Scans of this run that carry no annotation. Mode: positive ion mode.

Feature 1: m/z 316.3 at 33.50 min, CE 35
mass=233.3; rel=244
mass=245.5; rel=202
mass=250.3; rel=229
mass=251.3; rel=227
mass=262.3; rel=649
mass=263.4; rel=638
mass=268.5; rel=347
mass=280.3; rel=7153
mass=281.5; rel=1409
mass=298.3; rel=9999
mass=299.4; rel=1975

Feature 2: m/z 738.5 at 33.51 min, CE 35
mass=306.4; rel=222
mass=597.5; rel=9999
mass=598.5; rel=3469

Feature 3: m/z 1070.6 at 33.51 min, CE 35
mass=423.4; rel=7563
mass=424.4; rel=1846
mass=441.5; rel=2228
mass=567.0; rel=5244
mass=581.4; rel=4487
mass=582.4; rel=1212
mass=584.9; rel=1714
mass=599.4; rel=1539
mass=725.2; rel=7162
mass=726.3; rel=1653
mass=731.2; rel=1739
mass=743.1; rel=2885
mass=923.1; rel=9999
mass=924.1; rel=1742

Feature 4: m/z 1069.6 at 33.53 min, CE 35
mass=405.4; rel=1268
mass=423.3; rel=9623
mass=441.4; rel=3183
mass=549.1; rel=1297
mass=567.1; rel=5634
mass=581.4; rel=7626
mass=585.2; rel=1484
mass=587.4; rel=645
mass=599.4; rel=2854
mass=617.4; rel=841
mass=725.1; rel=6762
mass=731.1; rel=1074
mass=742.9; rel=2666
mass=923.2; rel=9999

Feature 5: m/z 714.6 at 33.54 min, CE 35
mass=534.4; rel=1521
mass=573.5; rel=937
mass=574.6; rel=394
mass=598.4; rel=248
mass=696.3; rel=9999

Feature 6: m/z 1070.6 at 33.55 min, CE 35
mass=423.4; rel=7245
mass=441.3; rel=2433
mass=567.0; rel=5898
mass=568.1; rel=1066
mass=581.4; rel=4609
mass=582.4; rel=989
mass=599.4; rel=1648
mass=617.4; rel=992
mass=725.1; rel=5629
mass=726.3; rel=1406
mass=731.1; rel=1054
mass=743.0; rel=3127
mass=923.0; rel=9999
mass=924.2; rel=2068

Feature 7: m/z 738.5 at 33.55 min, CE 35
mass=304.3; rel=277
mass=306.3; rel=291
mass=597.5; rel=9999
mass=598.5; rel=4633

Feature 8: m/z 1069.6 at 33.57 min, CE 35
mass=405.5; rel=1255
mass=423.4; rel=8378
mass=441.3; rel=2885
mass=549.3; rel=1094
mass=567.2; rel=6176
mass=581.5; rel=5590
mass=585.0; rel=1283
mass=599.3; rel=2132
mass=617.5; rel=564
mass=725.2; rel=6782
mass=731.3; rel=949
mass=743.0; rel=3689
mass=761.1; rel=511
mass=923.2; rel=9999

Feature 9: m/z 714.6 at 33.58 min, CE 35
mass=516.6; rel=226
mass=534.4; rel=1570
mass=552.1; rel=296
mass=573.5; rel=1003
mass=574.5; rel=320
mass=598.4; rel=220
mass=696.3; rel=9999

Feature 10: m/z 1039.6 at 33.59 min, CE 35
mass=405.4; rel=1231
mass=423.4; rel=9999
mass=441.0; rel=597
mass=549.3; rel=876
mass=566.9; rel=2510
mass=581.4; rel=4323
mass=584.7; rel=2593
mass=725.2; rel=6464
mass=731.1; rel=1667
mass=742.2; rel=632
mass=743.1; rel=1877
mass=761.0; rel=1120
mass=889.3; rel=1102
mass=906.8; rel=640

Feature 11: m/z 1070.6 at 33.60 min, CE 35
mass=405.4; rel=1330
mass=423.3; rel=8354
mass=441.5; rel=2583
mass=567.0; rel=5419
mass=581.3; rel=5673
mass=582.5; rel=1896
mass=585.0; rel=1865
mass=599.3; rel=1870
mass=725.1; rel=5517
mass=726.2; rel=1698
mass=731.0; rel=1233
mass=742.8; rel=3349
mass=923.1; rel=9999
mass=924.2; rel=2575

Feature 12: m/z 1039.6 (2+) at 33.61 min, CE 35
mass=405.4; rel=1197
mass=423.4; rel=9999
mass=441.3; rel=1306
mass=549.2; rel=1067
mass=567.0; rel=7240
mass=581.3; rel=7524
mass=585.2; rel=2301
mass=725.2; rel=8027
mass=731.1; rel=2485
mass=743.0; rel=1842
mass=761.0; rel=1527
mass=862.9; rel=813
mass=888.7; rel=964
mass=893.1; rel=731

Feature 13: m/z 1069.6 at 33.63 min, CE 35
mass=405.6; rel=1670
mass=423.4; rel=9999
mass=440.8; rel=641
mass=441.5; rel=3039
mass=549.3; rel=1124
mass=567.0; rel=5688
mass=581.4; rel=6196
mass=585.0; rel=1538
mass=599.5; rel=1523
mass=617.4; rel=1144
mass=725.0; rel=8022
mass=730.9; rel=963
mass=743.0; rel=4174
mass=923.0; rel=8822

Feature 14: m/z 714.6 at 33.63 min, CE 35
mass=516.5; rel=296
mass=534.4; rel=1894
mass=552.1; rel=298
mass=573.5; rel=1044
mass=574.5; rel=324
mass=695.8; rel=626
mass=696.4; rel=9999

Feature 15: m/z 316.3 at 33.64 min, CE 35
mass=95.2; rel=202
mass=109.2; rel=323
mass=119.2; rel=217
mass=121.2; rel=250
mass=239.3; rel=249
mass=245.4; rel=303
mass=250.4; rel=267
mass=262.3; rel=627
mass=263.2; rel=686
mass=280.3; rel=7255
mass=281.3; rel=1202
mass=298.3; rel=9999
mass=299.4; rel=1971

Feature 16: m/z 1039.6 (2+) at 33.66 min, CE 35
mass=405.5; rel=2082
mass=423.4; rel=9999
mass=441.1; rel=1116
mass=567.1; rel=5385
mass=581.3; rel=7431
mass=584.4; rel=888
mass=585.0; rel=1516
mass=599.3; rel=1258
mass=725.2; rel=6479
mass=731.0; rel=2087
mass=742.3; rel=834
mass=743.1; rel=4165
mass=863.1; rel=752
mass=907.1; rel=854

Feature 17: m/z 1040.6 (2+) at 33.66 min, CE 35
mass=405.5; rel=1783
mass=423.4; rel=9579
mass=441.4; rel=1561
mass=566.5; rel=1202
mass=567.1; rel=5312
mass=581.3; rel=8627
mass=585.2; rel=1932
mass=725.1; rel=9999
mass=731.1; rel=2990
mass=742.8; rel=5986
mass=760.9; rel=1733
mass=889.0; rel=1252
mass=893.2; rel=1466
mass=906.9; rel=1107

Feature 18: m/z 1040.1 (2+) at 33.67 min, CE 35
mass=405.3; rel=1745
mass=423.3; rel=8905
mass=441.4; rel=1254
mass=567.0; rel=5883
mass=581.5; rel=7084
mass=585.1; rel=2405
mass=725.2; rel=9999
mass=731.2; rel=3122
mass=742.5; rel=1471
mass=743.1; rel=5449
mass=760.9; rel=1584
mass=889.0; rel=1492
mass=892.8; rel=1081
mass=907.2; rel=1706

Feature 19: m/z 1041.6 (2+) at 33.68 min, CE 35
mass=423.3; rel=9999
mass=424.4; rel=4094
mass=567.1; rel=8202
mass=568.0; rel=5180
mass=581.4; rel=4743
mass=582.4; rel=2876
mass=584.9; rel=5043
mass=586.1; rel=2778
mass=725.1; rel=9672
mass=726.2; rel=9149
mass=730.9; rel=4655
mass=743.1; rel=8002
mass=744.0; rel=4628
mass=906.9; rel=4101

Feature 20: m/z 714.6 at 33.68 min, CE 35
mass=516.5; rel=244
mass=534.4; rel=1427
mass=573.5; rel=775
mass=574.6; rel=294
mass=696.4; rel=9999

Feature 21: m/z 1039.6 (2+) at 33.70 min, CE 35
mass=405.5; rel=1878
mass=423.4; rel=9999
mass=441.3; rel=1947
mass=567.0; rel=5468
mass=581.3; rel=6498
mass=585.0; rel=1824
mass=599.2; rel=620
mass=713.2; rel=1115
mass=725.1; rel=9174
mass=731.0; rel=3886
mass=742.9; rel=4592
mass=761.1; rel=1395
mass=889.1; rel=1726
mass=907.4; rel=820

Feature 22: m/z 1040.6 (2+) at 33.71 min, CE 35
mass=405.5; rel=1603
mass=423.4; rel=9999
mass=441.3; rel=1371
mass=567.0; rel=7114
mass=581.3; rel=7519
mass=585.0; rel=3645
mass=599.5; rel=1081
mass=725.1; rel=9008
mass=731.2; rel=3132
mass=742.9; rel=7157
mass=761.1; rel=941
mass=888.7; rel=815
mass=893.0; rel=1334
mass=907.0; rel=2369

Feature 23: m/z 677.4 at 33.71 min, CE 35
mass=243.4; rel=824
mass=261.3; rel=1891
mass=335.3; rel=2927
mass=353.3; rel=7885
mass=461.4; rel=1157
mass=479.0; rel=466
mass=496.6; rel=1950
mass=497.4; rel=9999
mass=515.0; rel=1926
mass=567.5; rel=404
mass=585.1; rel=488
mass=622.9; rel=407
mass=658.5; rel=613
mass=659.2; rel=5097

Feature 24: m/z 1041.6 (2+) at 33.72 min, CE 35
mass=423.4; rel=9999
mass=424.5; rel=6015
mass=567.1; rel=8329
mass=568.2; rel=4196
mass=581.3; rel=4731
mass=582.5; rel=4116
mass=584.9; rel=6049
mass=725.2; rel=8754
mass=726.2; rel=4785
mass=731.1; rel=4250
mass=742.9; rel=6738
mass=743.9; rel=5195
mass=760.9; rel=3071
mass=907.2; rel=4104

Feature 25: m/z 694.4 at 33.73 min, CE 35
mass=243.4; rel=771
mass=261.3; rel=1656
mass=317.4; rel=285
mass=335.3; rel=2264
mass=353.2; rel=6772
mass=405.5; rel=308
mass=461.5; rel=271
mass=479.3; rel=227
mass=497.2; rel=9999
mass=514.8; rel=3161
mass=595.5; rel=862
mass=596.9; rel=496
mass=597.6; rel=3039
mass=659.2; rel=4379

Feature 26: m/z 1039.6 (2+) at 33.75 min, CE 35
mass=405.5; rel=2165
mass=423.5; rel=9999
mass=441.3; rel=1003
mass=567.0; rel=6464
mass=581.4; rel=9145
mass=585.0; rel=3640
mass=599.3; rel=1484
mass=725.2; rel=9584
mass=731.2; rel=2856
mass=743.0; rel=4880
mass=760.7; rel=1315
mass=875.1; rel=785
mass=889.0; rel=1426
mass=893.0; rel=846

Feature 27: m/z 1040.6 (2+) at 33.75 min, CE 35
mass=405.4; rel=2230
mass=423.4; rel=9999
mass=441.4; rel=1399
mass=566.9; rel=7714
mass=581.4; rel=7641
mass=584.6; rel=1482
mass=585.2; rel=2030
mass=725.1; rel=9872
mass=730.9; rel=3730
mass=742.4; rel=1925
mass=743.1; rel=4729
mass=760.8; rel=1947
mass=892.9; rel=2142
mass=907.0; rel=1872

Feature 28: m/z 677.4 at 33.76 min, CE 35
mass=215.2; rel=830
mass=243.4; rel=1460
mass=261.3; rel=2588
mass=263.2; rel=311
mass=317.5; rel=593
mass=335.3; rel=4760
mass=353.3; rel=7782
mass=405.4; rel=288
mass=461.4; rel=467
mass=496.8; rel=1226
mass=497.4; rel=9999
mass=640.4; rel=223
mass=657.5; rel=284
mass=659.3; rel=5273

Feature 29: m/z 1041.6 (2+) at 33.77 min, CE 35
mass=423.3; rel=9999
mass=424.4; rel=7480
mass=566.7; rel=4602
mass=568.0; rel=6684
mass=581.4; rel=7450
mass=582.5; rel=7817
mass=585.0; rel=8886
mass=586.1; rel=6113
mass=725.1; rel=8520
mass=726.2; rel=8080
mass=731.0; rel=8012
mass=742.8; rel=7900
mass=907.2; rel=5454
mass=908.2; rel=4787

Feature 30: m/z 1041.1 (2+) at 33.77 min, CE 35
mass=405.5; rel=1546
mass=423.4; rel=9999
mass=441.4; rel=1082
mass=567.0; rel=8222
mass=581.3; rel=5449
mass=584.8; rel=2497
mass=599.3; rel=1150
mass=725.1; rel=9262
mass=726.3; rel=1442
mass=731.0; rel=5942
mass=742.9; rel=7758
mass=760.9; rel=2058
mass=893.1; rel=2392
mass=906.7; rel=2136

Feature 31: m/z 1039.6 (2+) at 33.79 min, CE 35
mass=405.5; rel=1996
mass=423.4; rel=9999
mass=441.2; rel=995
mass=566.9; rel=4489
mass=581.4; rel=5707
mass=584.9; rel=1793
mass=599.3; rel=606
mass=725.3; rel=5400
mass=731.1; rel=2746
mass=743.0; rel=4277
mass=760.8; rel=740
mass=888.7; rel=1026
mass=893.0; rel=1102
mass=906.7; rel=581

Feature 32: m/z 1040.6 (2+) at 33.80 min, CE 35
mass=405.4; rel=1910
mass=423.4; rel=9149
mass=441.3; rel=1222
mass=567.0; rel=7338
mass=581.4; rel=7533
mass=585.0; rel=3444
mass=725.2; rel=9999
mass=731.0; rel=3222
mass=742.4; rel=1250
mass=743.1; rel=6904
mass=761.1; rel=1564
mass=889.0; rel=1701
mass=892.9; rel=2553
mass=907.1; rel=1229

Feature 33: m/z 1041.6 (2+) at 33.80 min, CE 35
mass=423.4; rel=9999
mass=424.4; rel=3745
mass=567.1; rel=6303
mass=568.2; rel=2749
mass=581.3; rel=5268
mass=582.5; rel=3361
mass=584.8; rel=3889
mass=725.1; rel=6352
mass=726.1; rel=5331
mass=731.1; rel=3300
mass=732.1; rel=2536
mass=742.8; rel=5302
mass=743.8; rel=4567
mass=907.2; rel=3044

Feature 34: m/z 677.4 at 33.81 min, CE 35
mass=243.4; rel=1831
mass=245.2; rel=711
mass=261.4; rel=3532
mass=335.5; rel=3547
mass=352.8; rel=940
mass=353.5; rel=6757
mass=419.6; rel=788
mass=443.6; rel=731
mass=479.5; rel=550
mass=497.4; rel=9999
mass=514.9; rel=1296
mass=622.4; rel=612
mass=659.0; rel=4318
mass=659.7; rel=804

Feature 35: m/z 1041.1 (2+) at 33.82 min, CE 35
mass=405.3; rel=1814
mass=423.3; rel=8461
mass=441.3; rel=1122
mass=566.9; rel=6718
mass=581.4; rel=8173
mass=585.0; rel=4130
mass=725.2; rel=9999
mass=731.0; rel=4270
mass=742.3; rel=1334
mass=743.0; rel=5995
mass=760.9; rel=2375
mass=889.1; rel=1540
mass=892.9; rel=2002
mass=907.0; rel=2488

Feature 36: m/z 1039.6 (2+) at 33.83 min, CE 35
mass=405.4; rel=3093
mass=423.4; rel=9999
mass=441.5; rel=1423
mass=567.0; rel=5673
mass=581.4; rel=6933
mass=585.2; rel=1629
mass=599.2; rel=969
mass=725.2; rel=7143
mass=730.7; rel=976
mass=731.3; rel=1694
mass=743.0; rel=4575
mass=863.1; rel=1013
mass=889.1; rel=1011
mass=906.8; rel=972

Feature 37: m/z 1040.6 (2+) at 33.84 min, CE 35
mass=405.4; rel=1452
mass=423.3; rel=9999
mass=441.4; rel=1339
mass=567.1; rel=7358
mass=581.4; rel=7060
mass=584.9; rel=3264
mass=599.3; rel=1526
mass=725.2; rel=9794
mass=731.0; rel=4550
mass=742.3; rel=1307
mass=743.0; rel=6450
mass=760.9; rel=1963
mass=893.3; rel=1228
mass=907.1; rel=1771

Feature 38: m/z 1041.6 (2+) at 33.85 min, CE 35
mass=423.4; rel=9999
mass=424.4; rel=5146
mass=567.0; rel=9735
mass=568.1; rel=3950
mass=581.3; rel=5634
mass=584.8; rel=4055
mass=586.1; rel=3120
mass=725.1; rel=6464
mass=726.2; rel=7343
mass=731.0; rel=6274
mass=743.0; rel=6747
mass=743.9; rel=4487
mass=907.0; rel=3999
mass=908.0; rel=2905

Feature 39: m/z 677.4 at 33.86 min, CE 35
mass=243.2; rel=1313
mass=279.2; rel=430
mass=303.1; rel=634
mass=329.9; rel=532
mass=335.4; rel=1929
mass=353.3; rel=8617
mass=355.3; rel=435
mass=378.0; rel=784
mass=443.3; rel=1930
mass=497.5; rel=9999
mass=515.0; rel=1421
mass=535.4; rel=809
mass=616.9; rel=573
mass=659.2; rel=8070

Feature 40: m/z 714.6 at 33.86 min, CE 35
mass=516.6; rel=234
mass=534.4; rel=1562
mass=573.5; rel=850
mass=574.6; rel=347
mass=695.3; rel=220
mass=696.4; rel=9999

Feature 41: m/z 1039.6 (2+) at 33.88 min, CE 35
mass=405.3; rel=2154
mass=423.4; rel=9999
mass=441.3; rel=1858
mass=566.9; rel=5297
mass=581.4; rel=9042
mass=584.6; rel=923
mass=585.2; rel=1656
mass=599.3; rel=1211
mass=725.3; rel=8891
mass=731.1; rel=1655
mass=742.9; rel=4877
mass=875.0; rel=1593
mass=888.8; rel=1366
mass=907.2; rel=1197

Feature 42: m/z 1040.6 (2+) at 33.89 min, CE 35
mass=405.4; rel=1761
mass=423.4; rel=9999
mass=566.9; rel=6933
mass=581.3; rel=7597
mass=585.1; rel=2411
mass=599.2; rel=1305
mass=725.1; rel=9120
mass=731.1; rel=3925
mass=742.4; rel=1136
mass=743.1; rel=5004
mass=761.0; rel=1802
mass=863.0; rel=973
mass=893.2; rel=1323
mass=906.9; rel=1553

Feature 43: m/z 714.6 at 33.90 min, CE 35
mass=516.4; rel=267
mass=534.4; rel=1681
mass=573.4; rel=979
mass=574.5; rel=329
mass=696.3; rel=9999

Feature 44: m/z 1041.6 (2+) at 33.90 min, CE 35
mass=423.4; rel=7919
mass=424.4; rel=6171
mass=566.9; rel=5517
mass=568.0; rel=5927
mass=581.4; rel=4311
mass=585.0; rel=3401
mass=586.0; rel=3310
mass=725.1; rel=8412
mass=726.1; rel=9999
mass=731.1; rel=6293
mass=732.0; rel=4406
mass=742.9; rel=3969
mass=744.0; rel=4738
mass=907.0; rel=4990

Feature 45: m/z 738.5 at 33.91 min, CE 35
mass=304.5; rel=249
mass=597.5; rel=9999
mass=598.5; rel=3225

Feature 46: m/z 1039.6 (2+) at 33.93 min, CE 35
mass=405.5; rel=882
mass=423.4; rel=9999
mass=441.3; rel=1022
mass=549.3; rel=1149
mass=567.2; rel=4055
mass=581.4; rel=9252
mass=585.0; rel=3376
mass=599.4; rel=949
mass=724.6; rel=1799
mass=725.2; rel=5288
mass=731.3; rel=3745
mass=743.1; rel=2766
mass=760.9; rel=1701
mass=889.0; rel=1249

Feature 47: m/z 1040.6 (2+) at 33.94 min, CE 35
mass=405.6; rel=1405
mass=423.4; rel=6952
mass=441.1; rel=1333
mass=567.2; rel=4797
mass=581.4; rel=5537
mass=585.1; rel=2335
mass=599.4; rel=1712
mass=713.1; rel=747
mass=725.2; rel=9999
mass=731.0; rel=2539
mass=742.4; rel=745
mass=743.0; rel=4572
mass=888.8; rel=726
mass=907.1; rel=997

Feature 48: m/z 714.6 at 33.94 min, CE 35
mass=516.5; rel=228
mass=534.5; rel=1651
mass=573.5; rel=962
mass=574.6; rel=345
mass=696.4; rel=9999

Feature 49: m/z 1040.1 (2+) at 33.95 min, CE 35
mass=405.5; rel=2986
mass=423.4; rel=9589
mass=441.1; rel=1158
mass=549.3; rel=1164
mass=566.4; rel=1076
mass=567.1; rel=6425
mass=581.4; rel=8798
mass=584.8; rel=4492
mass=725.2; rel=9999
mass=731.0; rel=4365
mass=743.0; rel=4738
mass=760.8; rel=1349
mass=889.1; rel=1494
mass=906.7; rel=1083

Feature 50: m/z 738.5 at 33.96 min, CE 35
mass=597.5; rel=9999
mass=598.6; rel=3257

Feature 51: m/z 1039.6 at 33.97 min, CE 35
mass=297.3; rel=1163
mass=405.5; rel=1867
mass=423.3; rel=9999
mass=441.1; rel=3679
mass=567.0; rel=5375
mass=581.4; rel=8627
mass=585.0; rel=4497
mass=599.4; rel=1271
mass=725.1; rel=8974
mass=731.2; rel=3711
mass=742.9; rel=4829
mass=760.6; rel=1038
mass=889.4; rel=1379
mass=893.0; rel=1113

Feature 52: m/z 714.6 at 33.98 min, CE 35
mass=534.4; rel=1633
mass=573.4; rel=978
mass=574.5; rel=350
mass=696.3; rel=9999

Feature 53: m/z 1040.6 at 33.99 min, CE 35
mass=405.4; rel=2096
mass=423.4; rel=9999
mass=567.0; rel=6318
mass=581.3; rel=6977
mass=582.5; rel=1683
mass=584.1; rel=1238
mass=584.9; rel=2998
mass=599.3; rel=1317
mass=725.2; rel=9965
mass=731.2; rel=3198
mass=742.9; rel=5849
mass=760.8; rel=2556
mass=889.1; rel=2192
mass=892.7; rel=2429

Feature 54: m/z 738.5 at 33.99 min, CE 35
mass=597.5; rel=9999
mass=598.5; rel=3315

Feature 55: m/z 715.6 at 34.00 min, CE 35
mass=534.5; rel=1379
mass=535.5; rel=407
mass=552.2; rel=313
mass=573.5; rel=1180
mass=574.6; rel=385
mass=575.6; rel=461
mass=696.4; rel=9999
mass=697.4; rel=3662

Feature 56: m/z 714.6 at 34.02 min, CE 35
mass=534.4; rel=1584
mass=552.3; rel=236
mass=573.5; rel=1034
mass=574.6; rel=281
mass=696.3; rel=9999

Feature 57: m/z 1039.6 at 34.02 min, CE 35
mass=405.5; rel=2351
mass=423.2; rel=9999
mass=439.5; rel=1159
mass=566.5; rel=5898
mass=567.2; rel=1571
mass=581.5; rel=9149
mass=584.9; rel=2422
mass=599.3; rel=2042
mass=725.2; rel=5561
mass=731.0; rel=5522
mass=743.1; rel=3193
mass=876.9; rel=1819
mass=906.8; rel=2590
mass=1020.5; rel=1317

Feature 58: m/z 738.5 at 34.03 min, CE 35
mass=304.4; rel=202
mass=306.4; rel=221
mass=597.5; rel=9999
mass=598.5; rel=3859

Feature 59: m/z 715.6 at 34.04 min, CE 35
mass=534.4; rel=1595
mass=535.5; rel=551
mass=552.2; rel=416
mass=573.5; rel=950
mass=574.6; rel=501
mass=575.6; rel=439
mass=696.4; rel=9999
mass=697.5; rel=3567

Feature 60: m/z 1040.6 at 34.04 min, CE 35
mass=405.4; rel=2232
mass=423.3; rel=7719
mass=424.4; rel=1376
mass=566.9; rel=4746
mass=581.4; rel=5654
mass=585.0; rel=2885
mass=599.3; rel=1216
mass=725.1; rel=9999
mass=731.0; rel=4807
mass=732.2; rel=1334
mass=743.0; rel=6293
mass=760.8; rel=2517
mass=892.8; rel=2001
mass=907.1; rel=2005

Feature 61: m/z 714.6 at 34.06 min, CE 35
mass=516.4; rel=233
mass=534.4; rel=1416
mass=552.2; rel=268
mass=573.5; rel=1011
mass=574.6; rel=369
mass=696.3; rel=9999

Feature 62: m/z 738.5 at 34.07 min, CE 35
mass=304.4; rel=226
mass=306.4; rel=312
mass=597.4; rel=9999
mass=598.5; rel=3557

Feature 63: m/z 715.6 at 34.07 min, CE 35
mass=534.4; rel=1792
mass=535.4; rel=457
mass=552.1; rel=420
mass=573.5; rel=812
mass=574.5; rel=453
mass=575.6; rel=432
mass=696.4; rel=9999
mass=697.5; rel=3288

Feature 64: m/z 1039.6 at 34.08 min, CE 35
mass=314.4; rel=1838
mass=423.4; rel=5117
mass=441.0; rel=1897
mass=549.2; rel=1272
mass=567.1; rel=3281
mass=581.5; rel=3164
mass=585.0; rel=1987
mass=636.2; rel=1295
mass=725.2; rel=9999
mass=742.6; rel=1255
mass=743.3; rel=2558
mass=753.7; rel=1359
mass=881.1; rel=1777
mass=888.9; rel=2481

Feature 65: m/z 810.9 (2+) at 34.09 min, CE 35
mass=665.9; rel=1100
mass=666.5; rel=1028
mass=680.1; rel=4270
mass=681.1; rel=1254
mass=722.5; rel=1109
mass=727.8; rel=731
mass=736.6; rel=9999
mass=737.6; rel=1692
mass=788.1; rel=1463
mass=1065.5; rel=594
mass=1066.6; rel=434
mass=1164.6; rel=1982
mass=1165.7; rel=861
mass=1221.6; rel=656

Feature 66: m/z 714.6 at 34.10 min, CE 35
mass=516.6; rel=342
mass=534.5; rel=1781
mass=552.0; rel=297
mass=573.5; rel=1219
mass=574.6; rel=469
mass=597.5; rel=262
mass=598.5; rel=235
mass=695.7; rel=1177
mass=696.4; rel=9999

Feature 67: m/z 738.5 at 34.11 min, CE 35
mass=306.4; rel=203
mass=597.5; rel=9999
mass=598.6; rel=3056

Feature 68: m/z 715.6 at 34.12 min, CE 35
mass=534.4; rel=1650
mass=535.5; rel=569
mass=552.2; rel=321
mass=573.4; rel=1027
mass=574.6; rel=340
mass=575.6; rel=474
mass=696.4; rel=9999
mass=697.4; rel=2756

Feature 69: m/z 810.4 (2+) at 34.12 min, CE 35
mass=666.1; rel=2256
mass=680.1; rel=5502
mass=681.1; rel=863
mass=722.5; rel=1639
mass=736.6; rel=9999
mass=737.4; rel=1653
mass=788.1; rel=1933
mass=789.1; rel=595
mass=1065.5; rel=795
mass=1066.7; rel=533
mass=1164.6; rel=1795
mass=1165.6; rel=1367
mass=1221.7; rel=893
mass=1222.7; rel=663

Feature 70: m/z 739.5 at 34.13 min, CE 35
mass=306.4; rel=214
mass=597.4; rel=9999
mass=598.5; rel=3967
mass=599.6; rel=601

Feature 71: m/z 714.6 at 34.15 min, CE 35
mass=516.4; rel=292
mass=534.4; rel=1644
mass=573.5; rel=1355
mass=574.6; rel=396
mass=696.3; rel=9999

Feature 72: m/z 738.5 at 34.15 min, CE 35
mass=597.5; rel=9999
mass=598.5; rel=3283

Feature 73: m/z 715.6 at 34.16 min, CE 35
mass=534.5; rel=1484
mass=535.5; rel=379
mass=552.2; rel=339
mass=573.5; rel=1129
mass=574.6; rel=325
mass=575.6; rel=484
mass=696.4; rel=9999
mass=697.4; rel=3257

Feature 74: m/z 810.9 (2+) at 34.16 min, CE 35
mass=666.1; rel=1654
mass=667.2; rel=740
mass=679.8; rel=3452
mass=680.6; rel=3049
mass=722.4; rel=977
mass=723.1; rel=866
mass=736.6; rel=9999
mass=737.6; rel=1808
mass=788.2; rel=1255
mass=793.1; rel=953
mass=1065.5; rel=828
mass=1164.6; rel=2218
mass=1165.6; rel=1273
mass=1221.7; rel=681

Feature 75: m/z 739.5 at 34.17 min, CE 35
mass=306.4; rel=310
mass=597.5; rel=9999
mass=598.5; rel=3881
mass=599.5; rel=662

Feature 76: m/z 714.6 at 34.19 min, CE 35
mass=516.5; rel=232
mass=534.5; rel=1420
mass=552.0; rel=209
mass=573.5; rel=989
mass=574.6; rel=395
mass=597.5; rel=236
mass=696.3; rel=9999

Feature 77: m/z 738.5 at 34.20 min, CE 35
mass=306.4; rel=237
mass=597.5; rel=9999
mass=598.5; rel=2871

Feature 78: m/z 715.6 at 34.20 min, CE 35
mass=534.4; rel=1811
mass=535.4; rel=441
mass=552.3; rel=424
mass=573.5; rel=980
mass=574.5; rel=422
mass=575.5; rel=396
mass=696.4; rel=9999
mass=697.4; rel=3110

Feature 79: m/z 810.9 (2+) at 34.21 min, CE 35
mass=666.1; rel=2171
mass=680.1; rel=9999
mass=680.9; rel=1777
mass=722.6; rel=2367
mass=727.8; rel=1267
mass=736.4; rel=7968
mass=737.1; rel=8095
mass=788.0; rel=2141
mass=788.7; rel=2220
mass=1065.5; rel=1825
mass=1164.6; rel=2798
mass=1165.6; rel=2217
mass=1221.6; rel=1411
mass=1222.7; rel=1240

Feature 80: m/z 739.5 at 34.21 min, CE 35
mass=306.5; rel=235
mass=597.5; rel=9999
mass=598.5; rel=4521
mass=599.5; rel=842

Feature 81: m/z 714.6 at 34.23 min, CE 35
mass=516.5; rel=281
mass=534.4; rel=1459
mass=573.5; rel=976
mass=574.4; rel=410
mass=696.3; rel=9999

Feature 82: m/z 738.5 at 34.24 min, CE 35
mass=597.5; rel=9999
mass=598.5; rel=2949

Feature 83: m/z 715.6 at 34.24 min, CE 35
mass=534.4; rel=1544
mass=535.5; rel=516
mass=552.1; rel=321
mass=573.5; rel=1010
mass=574.6; rel=425
mass=575.7; rel=370
mass=696.4; rel=9999
mass=697.5; rel=3430

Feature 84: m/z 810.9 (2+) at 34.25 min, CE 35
mass=666.1; rel=2108
mass=666.8; rel=875
mass=680.1; rel=8573
mass=681.0; rel=2783
mass=722.4; rel=1383
mass=723.2; rel=1473
mass=736.4; rel=8720
mass=737.2; rel=9999
mass=788.2; rel=2387
mass=793.3; rel=1077
mass=1065.6; rel=1111
mass=1164.6; rel=2788
mass=1165.6; rel=1837
mass=1221.6; rel=1385

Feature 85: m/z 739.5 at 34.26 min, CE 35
mass=597.5; rel=9999
mass=598.5; rel=4289
mass=599.5; rel=888

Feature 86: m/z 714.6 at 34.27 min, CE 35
mass=516.5; rel=267
mass=534.4; rel=1640
mass=552.1; rel=211
mass=573.6; rel=978
mass=574.6; rel=324
mass=696.4; rel=9999

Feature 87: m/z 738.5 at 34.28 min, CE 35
mass=304.3; rel=263
mass=597.5; rel=9999
mass=598.5; rel=3337

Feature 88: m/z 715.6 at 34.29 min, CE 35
mass=534.4; rel=1418
mass=535.5; rel=416
mass=552.0; rel=399
mass=573.5; rel=903
mass=574.5; rel=460
mass=575.6; rel=435
mass=696.4; rel=9999
mass=697.5; rel=3110

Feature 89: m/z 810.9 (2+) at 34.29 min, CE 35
mass=666.2; rel=2489
mass=680.1; rel=9794
mass=681.1; rel=1555
mass=722.6; rel=2529
mass=736.4; rel=9999
mass=737.1; rel=8983
mass=788.1; rel=2568
mass=789.0; rel=898
mass=793.7; rel=1763
mass=1065.5; rel=1082
mass=1164.6; rel=2951
mass=1165.7; rel=2101
mass=1221.7; rel=1158
mass=1222.7; rel=868

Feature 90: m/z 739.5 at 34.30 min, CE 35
mass=304.4; rel=211
mass=306.5; rel=283
mass=597.5; rel=9999
mass=598.5; rel=3923
mass=599.5; rel=689

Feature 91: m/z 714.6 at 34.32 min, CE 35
mass=534.5; rel=1551
mass=573.5; rel=919
mass=574.5; rel=405
mass=597.5; rel=228
mass=598.5; rel=226
mass=696.4; rel=9999

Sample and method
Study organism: Glycine max
MS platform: LTQ-FT (Thermo Fisher Scientific)
Run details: cultivar: Tanbakuro; organism: Glycine max; tissue: green seed
Data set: Comparison of seed metabolites among soybean varieties
Accession: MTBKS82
